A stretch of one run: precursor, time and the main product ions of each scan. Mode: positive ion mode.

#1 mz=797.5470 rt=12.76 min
95.0837 4
121.1021 5
184.0719 12
335.2308 4
335.2592 11
497.3091 7
519.1735 5
519.2281 7
519.2951 100
520.2947 31
521.3063 14
538.5248 6
738.5463 6

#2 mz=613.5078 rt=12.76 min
93.0697 27
95.0812 31
105.0701 26
107.0867 29
121.1013 33
123.1162 21
131.0865 29
135.1172 32
145.1004 19
147.1174 30
161.1272 32
163.1130 18
173.1330 39
175.1467 21
185.1329 25
189.1603 25
201.1616 28
219.1762 22
257.1884 18
259.2018 42
261.2242 35
335.2604 100
337.2811 36
489.3480 24
503.3799 22
521.4344 20
595.4708 53
596.4700 21

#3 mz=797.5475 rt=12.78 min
335.2578 8
497.3110 4
519.2931 100
520.2968 26

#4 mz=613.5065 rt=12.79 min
95.0849 33
109.1006 37
119.0845 20
121.1011 36
131.0853 20
133.1003 37
135.1163 39
145.1016 33
147.1166 46
149.1311 28
159.1161 34
161.1335 31
163.1480 19
171.1154 21
173.1317 47
175.1489 28
187.1482 30
241.1920 21
259.2057 52
261.2211 75
333.2422 26
335.2579 100
336.2604 20
337.2715 52
521.4344 35
539.4478 26
595.4711 63
596.4730 29

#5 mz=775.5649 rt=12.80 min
93.0687 6
95.0831 5
109.0981 10
121.1002 6
133.1014 8
135.1173 8
145.1002 7
147.1177 7
149.1312 7
159.1169 10
161.1325 6
163.1470 6
173.1323 10
243.2102 8
259.2062 13
261.2217 25
301.2179 6
303.2290 5
333.2449 7
335.2585 100
336.2602 17
337.2691 11
369.2445 10
387.2494 9
405.2660 6
595.4706 7
613.4797 21
614.4896 9

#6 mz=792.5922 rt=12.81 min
149.1284 5
184.0748 22
259.2037 5
261.2197 16
335.2577 100
336.2612 21
337.2694 7
519.2938 11
595.4665 5
613.4830 7

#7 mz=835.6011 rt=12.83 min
93.0673 6
95.0863 6
119.0848 5
121.0992 9
135.1155 8
147.1168 9
149.1286 5
161.1319 7
173.1340 9
175.1459 6
184.0732 61
185.0748 6
243.2134 4
259.2078 8
261.2227 21
262.2233 5
317.2483 5
335.2576 100
336.2597 23
337.2722 14
377.1452 6
595.4788 10
613.4863 8
833.5390 4

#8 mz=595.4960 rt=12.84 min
107.0909 4
282.2781 6
283.2585 7
309.3230 14
310.3087 100
311.3131 30
312.3217 11
313.3303 4
327.3366 16
340.3559 5
539.4424 5

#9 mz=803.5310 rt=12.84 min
107.0889 5
159.0612 6
173.1308 5
184.0726 100
215.0237 7
217.1159 5
234.0788 6
261.2237 7
335.1584 8
335.2570 40
336.2577 8
337.2703 6
389.1566 5
409.1906 5
410.1959 7
411.1885 5
497.3094 27
498.3170 7
519.2979 9
520.2979 20
521.3002 11
522.2528 5
522.3066 5
622.4769 5
745.4663 7
799.5172 25
800.5248 65
801.5291 30

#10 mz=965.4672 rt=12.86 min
519.2928 9
797.5138 100
798.4419 6
798.5245 44
799.5261 12

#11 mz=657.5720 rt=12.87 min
109.0986 16
121.1013 5
135.1132 6
147.1152 6
149.1290 4
163.1515 4
175.1449 5
177.1625 5
181.1217 9
187.1493 7
201.1650 7
215.1773 11
229.1971 6
243.2119 6
244.2120 5
247.1698 8
247.2441 8
249.1881 6
261.1816 10
265.2515 11
275.2040 5
283.2583 6
284.2636 4
321.2587 4
357.2802 100
358.2825 17
547.3896 5

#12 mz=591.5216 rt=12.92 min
95.0841 13
97.1015 4
109.0984 9
121.1018 7
123.1161 9
131.0824 6
135.1134 6
147.1170 8
149.1312 8
159.1160 7
161.1322 5
163.1500 7
173.1325 10
187.1488 6
239.2354 8
243.2099 11
257.2479 6
261.2217 51
262.2234 9
279.2352 5
309.3252 5
310.3116 29
313.2739 100
314.2757 28
335.2586 59
336.2614 16
573.4865 12
574.4919 5

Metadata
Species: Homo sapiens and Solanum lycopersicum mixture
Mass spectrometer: maXis
Serum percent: 0
Material: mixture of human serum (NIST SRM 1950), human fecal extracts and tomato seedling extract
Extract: 70/30 methanol/water, SPE Oasis HLB
Data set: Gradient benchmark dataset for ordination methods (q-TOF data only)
